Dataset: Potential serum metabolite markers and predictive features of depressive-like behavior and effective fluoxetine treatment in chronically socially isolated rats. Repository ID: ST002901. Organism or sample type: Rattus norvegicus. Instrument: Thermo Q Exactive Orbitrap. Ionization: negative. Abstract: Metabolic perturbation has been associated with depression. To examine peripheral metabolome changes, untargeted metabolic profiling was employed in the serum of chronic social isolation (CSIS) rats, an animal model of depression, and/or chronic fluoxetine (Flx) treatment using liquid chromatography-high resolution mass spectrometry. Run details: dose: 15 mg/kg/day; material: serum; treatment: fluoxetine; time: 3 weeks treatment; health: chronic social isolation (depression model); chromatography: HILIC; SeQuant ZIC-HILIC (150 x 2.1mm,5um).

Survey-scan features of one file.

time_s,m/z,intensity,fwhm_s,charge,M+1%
766,259.0657,6.1e4,13,-,-
766,187.0425,5.4e4,16,-,-
766,274.0130,5.0e4,13,-,-
766,144.0313,3.6e4,33,-,-
766,148.9921,2.8e4,33,-,-
766,232.9318,2.3e4,10,-,-
766,122.0009,1.5e4,86,-,-
766,83.0144,1.1e4,36,-,-
766,99.9267,1.1e4,50,-,-
766,178.0447,1.0e4,59,-,-
766,146.0372,9.6e3,36,-,-
766,253.0566,9.4e3,40,-,-
769,286.0600,1.8e5,26,1,11
769,89.0025,9.8e4,73,-,-
769,284.1251,4.3e4,13,-,-
769,171.0421,2.1e4,10,-,-
769,148.9198,1.3e4,66,-,-
769,227.0665,1.2e4,40,-,-
769,159.1036,1.2e4,132,-,-
769,68.9957,1.2e4,73,-,-
769,352.8537,9.8e3,50,-,-
769,72.0173,9.3e3,30,-,-
773,250.0933,3.1e4,16,-,-
773,259.0932,2.0e4,33,-,-
773,134.0008,1.5e4,72,-,-
773,245.0527,1.3e4,112,-,-
773,194.9974,9.7e3,20,-,-
776,75.0089,4.2e5,13,-,-
776,632.2045,2.5e5,23,-,-
776,181.0297,1.4e5,13,-,-
776,248.9605,4.5e4,63,-,-
776,832.8749,3.9e4,17,2,79
776,529.7547,3.1e4,17,-,-
776,148.9810,2.3e4,99,-,-
776,700.1913,2.1e4,13,-,-
776,387.1145,2.0e4,33,-,-
776,540.3301,1.8e4,86,-,-
776,233.1548,1.5e4,119,-,-
776,90.9340,1.1e4,40,-,-
776,341.1085,8.8e3,20,-,-
776,123.0214,8.5e3,37,-,-
776,109.0307,7.6e3,23,-,-
779,268.0859,4.3e5,13,-,-
779,86.0002,2.0e5,26,-,-
779,155.0473,2.3e4,102,-,-
779,118.0061,1.3e4,46,-,-
779,269.0255,1.3e4,50,-,-
779,77.0153,1.1e4,17,-,-
779,293.0488,1.0e4,56,-,-
779,127.0036,9.5e3,53,-,-
783,401.2152,5.2e5,13,1,17
783,296.0862,2.0e5,13,-,-
783,303.1309,1.8e5,13,-,-
783,549.1667,1.3e5,13,-,-
783,178.0729,4.5e4,17,-,-
783,364.0740,4.4e4,10,-,-
783,129.0206,4.0e4,148,-,-
783,266.0879,3.0e4,30,-,-
783,87.0083,2.9e4,23,-,-
783,423.1968,2.6e4,13,-,-
783,185.0130,2.5e4,106,-,-
783,171.9479,2.2e4,59,-,-
783,192.9333,8.4e3,184,-,-
783,354.0453,7.8e3,13,-,-
783,139.0160,7.1e3,30,-,-
783,130.0630,6.9e3,26,-,-
786,233.0781,2.8e5,13,1,7
786,89.0343,5.9e4,43,-,-
786,72.9932,5.1e4,270,-,-
786,255.0598,2.7e4,13,-,-
786,258.1093,1.3e4,20,-,-
786,132.0678,8.4e3,60,-,-
786,250.0182,7.8e3,26,-,-
789,61.9882,3.7e5,56,-,-
789,236.0778,3.5e4,16,-,-
789,86.0253,1.4e4,33,-,-
793,132.8690,4.7e5,69,-,-
793,174.0027,3.9e5,66,-,-
793,131.0474,9.9e4,16,-,-
793,89.0472,8.6e4,13,-,-
793,129.9769,8.0e4,66,-,-
793,89.0157,6.0e4,40,-,-
793,224.9997,4.4e4,66,-,-
793,292.9864,3.0e4,46,-,-
793,309.1301,2.6e4,20,-,-
793,316.9477,2.3e4,50,-,-
793,324.9239,1.7e4,23,-,-
793,265.1041,1.5e4,27,-,-
793,384.9352,1.4e4,37,-,-
793,172.0988,1.2e4,181,-,-
793,197.0228,9.5e3,83,-,-
793,68.0142,9.2e3,102,-,-
793,150.9925,9.1e3,148,-,-
793,122.8996,8.5e3,43,-,-
793,452.9215,7.8e3,53,-,-
796,646.3045,2.8e4,13,-,-
796,360.9738,1.7e4,56,-,-
796,178.8440,1.3e4,112,-,-
796,337.0125,9.6e3,43,-,-
796,128.0729,8.6e3,47,-,-
799,205.0835,1.9e4,20,-,-
799,157.0375,1.2e4,37,-,-
802,126.9371,3.1e5,40,-,-
802,275.0318,2.9e5,13,-,-
802,124.0085,8.1e4,13,-,-
802,314.0187,7.7e4,17,-,-
802,89.0485,4.4e4,30,-,-
802,172.9586,3.7e4,66,-,-
802,220.0079,3.5e4,83,-,-
802,262.9894,2.7e4,76,-,-
802,296.0081,2.5e4,10,-,-
802,259.0128,1.8e4,13,-,-
802,336.1410,1.6e4,13,-,-
802,312.1299,1.6e4,40,-,-
802,280.1035,1.4e4,20,-,-
802,171.9873,1.2e4,53,-,-
802,144.9245,9.6e3,89,-,-
802,258.0746,9.1e3,23,-,-
802,302.9416,8.5e3,33,-,-
802,271.2276,7.8e3,33,-,-
802,139.0524,7.7e3,33,-,-
802,199.8501,7.7e3,43,-,-
806,696.3270,2.4e5,13,2,83
806,147.0422,4.5e4,10,-,-
806,241.1309,2.6e4,13,-,-
806,300.1198,2.5e4,10,-,-
806,286.1769,2.3e4,17,-,-
806,217.0301,2.1e4,56,-,-
806,175.0062,1.3e4,56,-,-
806,191.9292,1.1e4,50,-,-
806,180.9183,1.1e4,46,-,-
806,77.0156,1.0e4,33,-,-
806,160.0228,8.8e3,27,-,-
806,265.1477,6.6e3,50,-,-
809,580.2784,6.1e5,17,2,58
809,91.0294,2.8e5,13,-,-
809,666.3211,1.1e5,13,2,69
809,260.0885,3.6e4,13,-,-
809,591.2693,3.3e4,17,2,53
809,176.8441,1.9e4,30,-,-
809,121.9145,6.7e3,40,-,-
812,75.0090,4.2e5,63,-,-
812,648.1993,6.5e4,23,1,30
812,188.9870,2.8e4,13,-,-
812,70.0910,1.6e4,13,-,-
812,115.0220,1.4e4,76,-,-
812,112.0417,1.3e4,168,-,-
812,187.0087,1.3e4,93,-,-
812,142.9829,1.2e4,50,-,-
812,157.0879,9.7e3,155,-,-
812,174.0568,6.7e3,27,-,-
816,73.9707,1.0e5,23,-,-
816,641.7931,8.4e4,13,2,56
816,70.0916,3.6e4,10,-,-
816,70.1472,1.8e4,17,-,-
816,652.7838,1.4e4,13,-,-
816,215.0104,6.8e3,23,-,-
816,150.0499,6.7e3,30,-,-
819,775.3615,6.0e5,17,2,82
819,129.0570,3.7e5,36,-,-
819,89.0475,8.1e4,17,-,-
819,307.1145,4.2e4,13,-,-
819,119.9482,3.8e4,60,-,-
819,786.8530,3.2e4,16,-,-
819,657.7616,2.1e4,13,-,-
819,112.9835,1.9e4,13,-,-
819,244.0939,1.7e4,13,-,-
819,211.9139,1.3e4,36,-,-
819,118.0172,1.3e4,53,-,-
819,323.1458,1.1e4,13,-,-
819,94.9257,1.0e4,60,-,-
819,121.0421,9.9e3,83,-,-
819,126.9063,9.5e3,50,-,-
819,136.0163,9.1e3,27,-,-
819,112.0054,8.8e3,43,-,-
819,108.0463,8.8e3,30,-,-
819,136.9109,6.6e3,23,-,-
822,91.0292,3.3e5,20,-,-
822,146.9670,1.9e5,56,-,-
822,215.0334,5.0e4,63,-,-
822,110.9865,3.9e4,40,-,-
822,112.9829,2.2e4,108,-,-
822,139.0161,8.8e3,26,-,-
822,127.0046,8.2e3,36,-,-
826,61.9882,3.9e5,40,-,-
826,89.0028,8.4e4,46,-,-
826,258.0385,7.8e4,13,-,-
826,161.0577,6.0e4,13,-,-
826,242.0521,3.0e4,63,-,-
826,89.0425,2.1e4,43,-,-
826,136.0891,2.1e4,10,-,-
826,171.0074,2.0e4,26,-,-
826,180.0787,2.0e4,16,-,-
826,266.0880,1.8e4,26,-,-
826,121.9453,1.4e4,56,-,-
826,170.8718,1.3e4,56,-,-
826,84.9436,1.3e4,36,-,-
826,240.9468,1.2e4,138,-,-
826,197.9637,1.2e4,56,-,-
826,394.8902,1.2e4,40,-,-
